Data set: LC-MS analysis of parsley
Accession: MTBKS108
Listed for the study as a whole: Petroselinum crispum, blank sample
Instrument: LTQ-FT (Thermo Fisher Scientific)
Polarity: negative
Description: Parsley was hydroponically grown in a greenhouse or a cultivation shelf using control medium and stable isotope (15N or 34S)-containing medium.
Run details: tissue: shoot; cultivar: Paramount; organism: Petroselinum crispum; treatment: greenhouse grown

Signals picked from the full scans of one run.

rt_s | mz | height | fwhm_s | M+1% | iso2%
2700 | 369.1195 | 4.3e4 | 23 | - | -
2700 | 881.4007 | 3.7e4 | 28 | - | -
2700 | 841.4080 | 3.5e4 | 29 | - | -
2700 | 481.2279 | 3.2e4 | 19 | - | -
2700 | 211.0612 | 3.1e4 | 19 | - | -
2700 | 453.1982 | 1.9e4 | 58 | - | -
2700 | 413.1102 | 1.6e4 | 19 | - | -
2700 | 1004.6183 | 9.4e3 | 34 | - | -
2705 | 727.3061 | 1.0e5 | 21 | 35 | -
2705 | 943.4027 | 9.1e4 | 43 | 46 | -
2705 | 477.1984 | 5.2e4 | 32 | - | -
2705 | 729.3844 | 3.9e4 | 16 | - | -
2705 | 667.3186 | 2.6e4 | 52 | - | -
2705 | 613.1728 | 1.9e4 | 43 | - | -
2705 | 1005.4875 | 1.5e4 | 34 | - | -
2705 | 712.3502 | 1.3e4 | 32 | - | -
2705 | 513.1381 | 1.2e4 | 17 | - | -
2705 | 675.3193 | 1.2e4 | 16 | - | -
2709 | 559.1664 | 1.4e5 | 22 | 23 | -
2709 | 968.4415 | 9.7e4 | 18 | - | -
2709 | 465.2703 | 7.6e4 | 22 | - | -
2709 | 539.2283 | 5.1e4 | 18 | - | -
2709 | 371.2080 | 3.2e4 | 18 | - | -
2709 | 597.3155 | 2.8e4 | 17 | - | -
2709 | 552.2615 | 2.7e4 | 25 | - | -
2709 | 601.2230 | 2.4e4 | 23 | - | -
2709 | 565.2498 | 2.4e4 | 18 | - | -
2709 | 413.1454 | 2.2e4 | 32 | - | -
2709 | 557.1505 | 1.8e4 | 31 | - | -
2709 | 759.2369 | 1.3e4 | 27 | - | -
2713 | 919.4230 | 1.1e5 | 13 | 46 | -
2713 | 767.2056 | 8.3e4 | 47 | - | -
2713 | 977.4534 | 7.6e4 | 28 | - | -
2713 | 531.1731 | 2.5e4 | 23 | - | -
2713 | 715.2454 | 2.2e4 | 30 | - | -
2718 | 733.2199 | 1.2e5 | 19 | - | -
2718 | 371.1712 | 9.4e4 | 19 | - | -
2718 | 585.1823 | 6.7e4 | 23 | - | -
2718 | 415.1615 | 5.0e4 | 23 | - | -
2718 | 769.3862 | 4.3e4 | 49 | - | -
2718 | 593.2058 | 3.1e4 | 23 | - | -
2718 | 729.3907 | 2.8e4 | 19 | - | -
2718 | 581.1527 | 2.7e4 | 36 | - | -
2718 | 975.4615 | 2.5e4 | 33 | - | -
2718 | 329.1611 | 1.9e4 | 31 | - | -
2718 | 683.3786 | 1.2e4 | 23 | - | -
2723 | 1017.4423 | 1.2e5 | 27 | 48 | -
2723 | 489.1980 | 2.0e4 | 45 | - | -
2723 | 575.2682 | 1.8e4 | 52 | - | -
2723 | 461.2386 | 1.8e4 | 39 | - | -
2723 | 334.8748 | 1.4e4 | 27 | - | -
2728 | 1019.4556 | 1.2e5 | 26 | 60 | -
2728 | 813.1935 | 1.1e5 | 30 | - | -
2728 | 699.3784 | 1.0e5 | 18 | - | -
2728 | 635.1253 | 9.6e4 | 18 | - | -
2728 | 485.1662 | 9.4e4 | 23 | - | -
2728 | 697.1567 | 7.2e4 | 36 | 31 | -
2728 | 653.1505 | 7.0e4 | 21 | - | -
2728 | 611.1582 | 5.3e4 | 14 | - | -
2728 | 593.2823 | 5.2e4 | 42 | - | -
2728 | 269.0456 | 4.9e4 | 31 | - | -
2728 | 693.2783 | 3.5e4 | 34 | - | -
2728 | 783.3529 | 2.5e4 | 29 | - | -
2733 | 761.2548 | 1.5e5 | 22 | - | -
2733 | 567.1700 | 8.9e4 | 16 | - | -
2733 | 763.2651 | 8.6e4 | 21 | - | -
2733 | 425.1462 | 7.7e4 | 16 | - | -
2733 | 768.2099 | 2.7e4 | 34 | - | -
2733 | 293.0879 | 1.9e4 | 18 | - | -
2733 | 582.3201 | 1.4e4 | 39 | - | -
2736 | 515.1772 | 1.1e5 | 19 | 18 | -
2736 | 561.1815 | 6.4e4 | 14 | - | -
2736 | 497.1653 | 3.3e4 | 19 | - | -
2736 | 935.3035 | 3.1e4 | 17 | - | -
2739 | 849.3393 | 5.9e4 | 17 | - | -
2739 | 465.1978 | 5.3e4 | 12 | - | -
2739 | 1228.2990 | 4.8e4 | 15 | - | -
2739 | 327.1461 | 2.8e4 | 13 | - | -
2739 | 573.1814 | 1.8e4 | 13 | - | -
2742 | 651.1575 | 1.1e5 | 16 | 36 | -
2742 | 345.1558 | 9.5e4 | 17 | - | -
2742 | 659.1831 | 8.9e4 | 13 | - | -
2742 | 589.2480 | 4.4e4 | 17 | - | -
2742 | 477.1621 | 3.3e4 | 13 | - | -
2742 | 1049.3302 | 2.1e4 | 15 | - | -
2745 | 1117.2865 | 1.4e5 | 10 | 58 | -
2745 | 633.2399 | 1.1e5 | 16 | 26 | -
2745 | 1045.3412 | 1.0e5 | 13 | - | -
2745 | 1223.2893 | 9.4e4 | 10 | - | -
2745 | 1071.2775 | 8.5e4 | 16 | 68 | -
2747 | 1371.4462 | 1.5e5 | 13 | - | -
2747 | 621.1461 | 1.4e5 | 15 | 29 | -
2747 | 1129.3255 | 1.3e5 | 13 | 50 | -
2747 | 1104.3831 | 5.9e4 | 10 | - | -
2747 | 1087.3109 | 4.1e4 | 13 | - | -
2747 | 163.0404 | 3.3e4 | 21 | - | -
2747 | 413.1459 | 2.7e4 | 13 | - | -
2749 | 326.0963 | 3.5e4 | 19 | - | -
2749 | 407.1358 | 3.2e4 | 22 | - | -
2749 | 469.0341 | 2.4e4 | 10 | - | -
2752 | 829.2794 | 1.4e5 | 18 | - | -
2752 | 1353.3864 | 8.6e4 | 10 | - | -
2754 | 469.0115 | 1.6e4 | 18 | - | -
2754 | 880.6557 | 1.6e4 | 10 | 209 | -
2757 | 769.1877 | 1.4e5 | 28 | - | -
2757 | 981.3231 | 9.5e4 | 44 | 58 | -
2757 | 875.3233 | 4.4e4 | 21 | - | -
2760 | 549.2542 | 7.7e4 | 20 | - | -
2766 | 1130.2956 | 1.4e5 | 31 | 25 | -
2769 | 626.1353 | 1.3e5 | 25 | 24 | -
2769 | 1169.3352 | 7.0e4 | 15 | - | -
2769 | 599.1173 | 6.2e4 | 34 | - | -
2769 | 605.1863 | 4.7e4 | 18 | - | -
2769 | 432.1570 | 2.2e4 | 15 | - | -
2769 | 849.3380 | 2.0e4 | 15 | - | -
2772 | 669.2391 | 1.0e5 | 22 | - | -
2772 | 1344.8632 | 3.0e4 | 25 | - | -
2776 | 269.0459 | 9.0e4 | 44 | 22 | -
2776 | 1343.3675 | 6.1e4 | 25 | - | -
2776 | 1061.7981 | 5.1e4 | 15 | 65 | -
2776 | 868.2163 | 4.8e4 | 25 | 84 | -
2776 | 909.2611 | 4.5e4 | 14 | - | -
2776 | 697.1641 | 3.3e4 | 28 | - | -
2776 | 841.4149 | 3.2e4 | 22 | - | -
2779 | 463.2178 | 1.2e5 | 14 | - | -
2779 | 899.2838 | 5.2e4 | 22 | - | -
2779 | 869.1404 | 4.7e4 | 14 | - | -
2779 | 601.1145 | 3.2e4 | 22 | - | -
2779 | 975.4712 | 3.0e4 | 16 | - | -
2779 | 112.6302 | 2.1e4 | 22 | - | -
2779 | 562.9621 | 1.6e4 | 25 | - | -
2783 | 1073.3686 | 5.7e4 | 19 | - | -
2783 | 1031.3486 | 5.1e4 | 13 | - | -
2783 | 698.3714 | 3.1e4 | 25 | - | -
2783 | 305.0165 | 1.6e4 | 13 | - | -
2785 | 723.1446 | 8.8e4 | 16 | - | -
2785 | 695.3485 | 7.6e4 | 22 | 42 | -
2785 | 831.2943 | 7.5e4 | 12 | - | -
2785 | 679.1538 | 5.7e4 | 19 | - | -
2785 | 1171.3576 | 5.6e4 | 20 | - | -
2785 | 181.0718 | 4.8e4 | 38 | - | -
2785 | 563.3154 | 1.3e4 | 19 | - | -
2788 | 781.1819 | 1.1e5 | 21 | 37 | -
2788 | 1053.3372 | 6.7e4 | 20 | - | -
2788 | 565.2282 | 5.9e4 | 16 | - | -
2788 | 1037.3486 | 5.7e4 | 22 | 46 | -
2788 | 979.3079 | 5.2e4 | 19 | - | -
2788 | 607.2002 | 3.6e4 | 19 | - | -
2788 | 563.2652 | 1.3e4 | 26 | - | -
2791 | 427.1242 | 1.3e5 | 21 | - | -
2791 | 769.2555 | 1.1e5 | 13 | - | -
2791 | 801.2131 | 1.0e5 | 13 | - | -
2791 | 677.3410 | 8.1e4 | 12 | - | -
2791 | 769.3831 | 6.6e4 | 31 | 40 | -
2791 | 767.2247 | 5.1e4 | 13 | - | -
2791 | 615.1943 | 4.0e4 | 16 | - | -
2791 | 667.3175 | 2.6e4 | 38 | - | -
2791 | 695.1519 | 2.5e4 | 16 | - | -
2791 | 737.1929 | 2.2e4 | 16 | - | -
2795 | 179.0716 | 1.3e5 | 21 | - | -
2795 | 489.1975 | 1.2e5 | 32 | - | -
2795 | 465.2704 | 1.1e5 | 21 | 24 | -
2795 | 860.2102 | 9.9e4 | 18 | 79 | -
2795 | 443.1917 | 8.2e4 | 16 | - | -
2795 | 429.1405 | 6.1e4 | 24 | - | -
2798 | 881.2338 | 4.9e4 | 28 | - | -
2798 | 503.2504 | 4.5e4 | 18 | - | -
2798 | 691.2591 | 2.8e4 | 21 | - | -
2801 | 693.2787 | 6.9e4 | 21 | 42 | -
2801 | 875.2235 | 6.7e4 | 15 | - | -
2801 | 1172.2969 | 6.3e4 | 14 | 102 | -
2801 | 1011.3650 | 3.9e4 | 18 | - | -
2801 | 1191.3192 | 1.7e4 | 18 | - | -
2804 | 591.2662 | 8.7e4 | 18 | 25 | -
2804 | 1470.3898 | 7.7e4 | 11 | - | -
2804 | 1454.8810 | 6.3e4 | 25 | 65 | -
2804 | 727.1719 | 4.7e4 | 12 | 37 | -
2804 | 767.3654 | 4.6e4 | 28 | - | -
2804 | 1470.8821 | 4.5e4 | 11 | - | -
2804 | 593.2827 | 3.4e4 | 18 | - | -
2807 | 1137.3245 | 1.0e5 | 14 | - | -
2807 | 631.2199 | 1.9e4 | 11 | - | -
2809 | 697.3649 | 1.1e5 | 21 | - | -
2809 | 549.2187 | 7.8e4 | 20 | - | -
2809 | 1005.2466 | 6.5e4 | 34 | 51 | -
2809 | 929.4082 | 5.6e4 | 31 | - | -
2809 | 703.2778 | 5.2e4 | 12 | - | -
2809 | 783.3661 | 4.8e4 | 63 | - | -
2809 | 897.2681 | 4.0e4 | 22 | - | -
2809 | 1107.3157 | 2.7e4 | 12 | 70 | -
2812 | 367.1037 | 1.3e5 | 20 | - | -
2812 | 325.0929 | 1.2e5 | 20 | - | -
2812 | 1033.2797 | 1.1e5 | 13 | 41 | -
2812 | 605.1887 | 6.4e4 | 12 | - | -
2812 | 651.2668 | 3.8e4 | 38 | - | -
2812 | 323.1136 | 2.1e4 | 16 | - | -
2812 | 882.2419 | 1.3e4 | 13 | - | -
2816 | 931.4366 | 4.5e4 | 23 | - | -
2816 | 1208.7863 | 3.1e4 | 25 | - | -
2816 | 637.2528 | 1.2e4 | 23 | - | -
2820 | 1289.2934 | 1.0e5 | 13 | 68 | 28
2820 | 651.1557 | 6.8e4 | 17 | - | -
2820 | 487.1826 | 5.9e4 | 20 | - | -
2820 | 697.1560 | 3.7e4 | 25 | - | -
2820 | 1081.3292 | 2.5e4 | 16 | - | -
2820 | 805.2844 | 2.4e4 | 14 | - | -
2823 | 1083.3519 | 1.4e5 | 16 | 53 | -
2823 | 1223.2836 | 8.3e4 | 22 | 91 | -
2823 | 721.3731 | 6.6e4 | 13 | - | -
2823 | 325.1292 | 3.2e4 | 20 | - | -
2827 | 963.2759 | 1.2e5 | 19 | - | -
2827 | 629.1278 | 5.6e4 | 25 | - | -
2827 | 725.2669 | 2.1e4 | 20 | - | -
2829 | 656.1461 | 1.1e5 | 22 | - | -
2829 | 841.4046 | 6.8e4 | 32 | 40 | -
2829 | 565.3236 | 5.6e4 | 18 | 23 | -
2829 | 1187.8136 | 3.0e4 | 13 | - | -
2829 | 507.2803 | 2.7e4 | 22 | - | -
2829 | 551.2725 | 2.1e4 | 22 | - | -
2829 | 784.3631 | 1.6e4 | 51 | - | -
2829 | 118.6327 | 1.4e4 | 26 | - | -
2832 | 519.3143 | 2.6e4 | 26 | - | -
2832 | 607.3340 | 1.7e4 | 48 | - | -
2835 | 1009.3141 | 9.9e4 | 26 | 52 | -
2835 | 1011.3315 | 8.6e4 | 26 | 49 | -
2835 | 1469.8812 | 6.1e4 | 26 | - | -
2835 | 767.3719 | 3.3e4 | 37 | - | -
2835 | 1172.2857 | 3.1e4 | 22 | 73 | -
2835 | 349.1859 | 1.8e4 | 24 | - | -
2838 | 623.2522 | 6.7e4 | 15 | - | -
2838 | 621.2389 | 4.8e4 | 14 | - | -
2838 | 697.1616 | 3.8e4 | 65 | - | -
2838 | 1013.3457 | 2.9e4 | 19 | - | -
2838 | 1263.3037 | 2.9e4 | 33 | - | -
2838 | 567.3385 | 2.4e4 | 85 | - | -
2842 | 1086.3684 | 8.8e4 | 18 | - | -
2842 | 547.2770 | 8.5e4 | 19 | - | -
2842 | 633.1851 | 7.8e4 | 25 | - | -
2842 | 1075.3737 | 5.7e4 | 15 | - | -
2842 | 447.0940 | 3.5e4 | 12 | - | -
2842 | 839.1474 | 3.1e4 | 15 | - | -
2842 | 789.2254 | 2.2e4 | 32 | - | -
2846 | 533.0935 | 1.0e5 | 12 | - | -
2846 | 489.1038 | 1.0e5 | 20 | 25 | -
2846 | 417.2136 | 8.5e4 | 16 | - | -
2846 | 1127.2501 | 6.0e4 | 24 | 59 | -
2846 | 855.3835 | 5.0e4 | 21 | 42 | -
2846 | 1001.4407 | 3.2e4 | 47 | - | -
2846 | 624.1623 | 3.0e4 | 49 | - | -
2846 | 191.0564 | 2.4e4 | 15 | - | -
2846 | 221.0668 | 1.2e4 | 47 | - | -
2850 | 519.2093 | 5.1e4 | 16 | - | -
2850 | 781.1811 | 3.6e4 | 16 | - | -
2854 | 1141.3595 | 1.3e5 | 16 | 50 | -
2854 | 699.3407 | 8.8e4 | 31 | 39 | -
2854 | 413.2182 | 4.6e4 | 28 | - | -
2858 | 1067.3187 | 1.2e5 | 16 | 48 | -
2858 | 974.2102 | 6.3e4 | 16 | - | -
2858 | 475.1247 | 4.1e4 | 20 | - | -
2858 | 781.3470 | 3.5e4 | 31 | 71 | -
2858 | 1139.3305 | 2.4e4 | 16 | - | -
2858 | 459.2263 | 1.8e4 | 20 | - | -
2862 | 599.2555 | 6.7e4 | 16 | - | -
2862 | 781.3556 | 5.3e4 | 33 | 47 | -
2862 | 1003.4605 | 4.7e4 | 32 | - | -
2862 | 373.1874 | 4.2e4 | 24 | - | -
2862 | 593.2806 | 4.1e4 | 33 | - | -
2862 | 677.2699 | 3.7e4 | 20 | - | -
2862 | 679.3506 | 2.8e4 | 25 | - | -
2862 | 595.2937 | 1.4e4 | 20 | - | -
2866 | 591.2664 | 1.3e5 | 12 | - | -
2866 | 487.1480 | 1.2e5 | 21 | 27 | -
2866 | 477.1036 | 1.0e5 | 33 | 20 | -
2866 | 610.1495 | 6.3e4 | 53 | - | -
2866 | 245.0821 | 5.7e4 | 24 | - | -
2866 | 225.0617 | 1.2e4 | 21 | - | -
2870 | 898.3622 | 1.2e5 | 16 | - | -
2870 | 575.2730 | 4.9e4 | 27 | 43 | -
2870 | 569.3540 | 4.9e4 | 25 | - | -
2870 | 531.2809 | 4.9e4 | 17 | - | -
2870 | 603.1365 | 2.8e4 | 27 | - | -
2870 | 647.1321 | 1.8e4 | 17 | - | -
2875 | 929.4211 | 1.1e5 | 33 | 43 | 19
2875 | 373.1408 | 3.9e4 | 16 | - | -
2875 | 521.3328 | 2.4e4 | 50 | - | -
2878 | 979.3084 | 4.2e4 | 18 | 45 | -
2878 | 529.1384 | 4.2e4 | 15 | - | -
2878 | 844.4315 | 3.9e4 | 23 | - | -
2878 | 551.2696 | 3.7e4 | 25 | - | -
2878 | 709.2757 | 3.3e4 | 17 | - | -
2878 | 661.2683 | 3.2e4 | 18 | - | -
2878 | 268.0380 | 3.1e4 | 15 | - | -
2878 | 505.1954 | 3.0e4 | 17 | - | -
2882 | 415.1610 | 1.1e5 | 21 | - | -
2882 | 831.3284 | 8.5e4 | 14 | - | -
2882 | 417.1771 | 7.4e4 | 28 | 24 | -
2882 | 853.3693 | 5.4e4 | 18 | - | -
2882 | 671.2539 | 5.4e4 | 14 | - | -
2882 | 479.2137 | 5.0e4 | 14 | - | -
2882 | 549.1825 | 4.4e4 | 18 | - | -
2882 | 565.3255 | 2.4e4 | 17 | - | -
2882 | 691.2590 | 2.3e4 | 18 | - | -
2882 | 369.1561 | 2.2e4 | 19 | - | -
2882 | 413.1455 | 1.8e4 | 23 | - | -
2885 | 445.2082 | 8.4e4 | 16 | - | -
2885 | 669.2396 | 8.3e4 | 32 | - | -
2885 | 427.1617 | 4.9e4 | 19 | - | -
2885 | 473.1691 | 3.8e4 | 19 | - | -
2885 | 833.3471 | 3.2e4 | 13 | - | -
2889 | 679.1516 | 1.4e5 | 16 | - | -
2889 | 559.1664 | 1.1e5 | 16 | - | -
2889 | 721.1247 | 1.1e5 | 12 | - | -
2889 | 1095.3507 | 8.2e4 | 15 | - | -
2889 | 927.4068 | 5.3e4 | 25 | - | -
2889 | 373.1887 | 4.8e4 | 18 | - | -
2889 | 931.2147 | 3.5e4 | 16 | - | -
2889 | 981.3238 | 2.3e4 | 38 | - | -
2891 | 545.1304 | 9.1e4 | 16 | - | -
2891 | 1123.3221 | 8.6e4 | 12 | - | -
2891 | 519.2082 | 7.8e4 | 15 | - | -
2891 | 681.3686 | 4.8e4 | 12 | - | -
2891 | 669.3364 | 3.0e4 | 9 | - | -
2891 | 605.3256 | 2.3e4 | 46 | - | -
2894 | 1256.2833 | 6.3e4 | 33 | 65 | -
2894 | 1304.3043 | 5.9e4 | 21 | - | -
2894 | 1063.2819 | 3.3e4 | 19 | - | -
2896 | 605.0088 | 2.1e4 | 44 | - | -
2901 | 269.0458 | 7.7e4 | 58 | - | -
2901 | 649.2786 | 2.2e4 | 22 | - | -
2904 | 719.1798 | 4.1e4 | 23 | - | -
2904 | 259.8685 | 2.7e4 | 31 | - | -
2904 | 129.8310 | 2.6e4 | 40 | - | -
2904 | 505.6944 | 2.1e4 | 28 | - | -
2904 | 605.2920 | 1.9e4 | 48 | - | -
2904 | 648.9049 | 1.6e4 | 28 | - | -
2907 | 1255.2965 | 5.7e4 | 42 | - | -
2907 | 1298.6491 | 2.9e4 | 24 | - | -
2907 | 1298.4723 | 2.3e4 | 26 | - | -
2907 | 505.5774 | 2.0e4 | 17 | - | -
2907 | 649.3753 | 1.6e4 | 43 | - | -
2917 | 473.1670 | 4.6e4 | 11 | - | -
2920 | 427.1596 | 4.1e4 | 19 | - | -
2920 | 1111.2382 | 2.6e4 | 23 | - | -
2920 | 270.0496 | 2.0e4 | 16 | - | -
2920 | 648.8682 | 1.5e4 | 19 | - | -
2922 | 489.1977 | 6.0e4 | 19 | - | -
2922 | 1093.3379 | 5.9e4 | 26 | - | -
2925 | 785.3440 | 1.2e5 | 17 | 32 | -
2925 | 649.0103 | 2.9e4 | 51 | - | -
2925 | 121.0329 | 1.7e4 | 16 | - | -
2929 | 783.1669 | 3.7e4 | 25 | - | -
2929 | 649.3339 | 1.6e4 | 44 | - | -
2933 | 1316.2982 | 1.1e5 | 20 | - | -
2933 | 695.3465 | 9.0e4 | 14 | - | -
2933 | 712.1377 | 4.1e4 | 54 | - | -
2936 | 719.1807 | 1.3e5 | 20 | 44 | -
2942 | 742.1423 | 3.4e4 | 13 | - | -
2945 | 415.1598 | 8.0e4 | 24 | - | -
2945 | 417.1772 | 6.7e4 | 20 | - | -
2945 | 373.1895 | 2.2e4 | 14 | - | -
2949 | 551.1981 | 6.1e4 | 24 | - | -
2949 | 181.0719 | 5.3e4 | 498 | - | -
2953 | 679.3600 | 1.5e5 | 15 | - | -
2953 | 1135.3506 | 6.5e4 | 22 | - | -
2953 | 1364.3213 | 4.2e4 | 20 | - | -
2953 | 681.3696 | 2.8e4 | 28 | - | -
2953 | 678.9302 | 1.5e4 | 47 | - | -
2956 | 545.1864 | 8.2e4 | 15 | - | -
2956 | 135.8332 | 1.8e4 | 43 | - | -
2960 | 299.0563 | 1.3e5 | 42 | 17 | -
2964 | 503.1188 | 2.4e4 | 15 | - | -
2967 | 1123.3496 | 4.8e4 | 32 | 77 | -
2970 | 565.1556 | 1.1e5 | 14 | - | -
2970 | 493.2285 | 1.1e5 | 15 | - | -
2970 | 1127.3761 | 9.4e4 | 18 | - | -
2970 | 1125.3608 | 9.1e4 | 15 | 51 | -
2970 | 447.2233 | 6.6e4 | 15 | - | -
2970 | 871.3229 | 5.6e4 | 11 | - | -
2970 | 1361.8033 | 4.3e4 | 39 | - | -
2970 | 567.3379 | 3.3e4 | 30 | - | -
2974 | 873.3368 | 1.0e5 | 15 | - | -
2974 | 875.3535 | 9.0e4 | 23 | - | -
2974 | 445.2080 | 5.4e4 | 23 | - | -
2979 | 1345.2971 | 8.2e4 | 30 | - | -
2982 | 593.1508 | 1.4e5 | 20 | 27 | -
2982 | 575.1929 | 1.0e5 | 17 | - | -
2982 | 565.3231 | 5.2e4 | 12 | - | -
2982 | 531.2086 | 5.2e4 | 17 | - | -
2987 | 577.2131 | 9.0e4 | 26 | - | -
2987 | 533.2234 | 4.0e4 | 21 | - | -
2987 | 695.3490 | 3.0e4 | 52 | - | -
2991 | 675.2694 | 7.9e4 | 18 | 44 | -
2991 | 1415.7895 | 7.4e4 | 18 | - | -
2995 | 1075.2160 | 1.5e5 | 14 | 108 | -
2995 | 1428.7842 | 1.3e5 | 14 | - | -
2995 | 1400.2899 | 7.8e4 | 27 | 131 | -
2995 | 1032.2219 | 6.8e4 | 22 | 144 | -
2995 | 1385.7828 | 5.7e4 | 18 | - | -
2995 | 661.2715 | 3.4e4 | 22 | - | -
2995 | 734.9657 | 2.9e4 | 27 | - | -
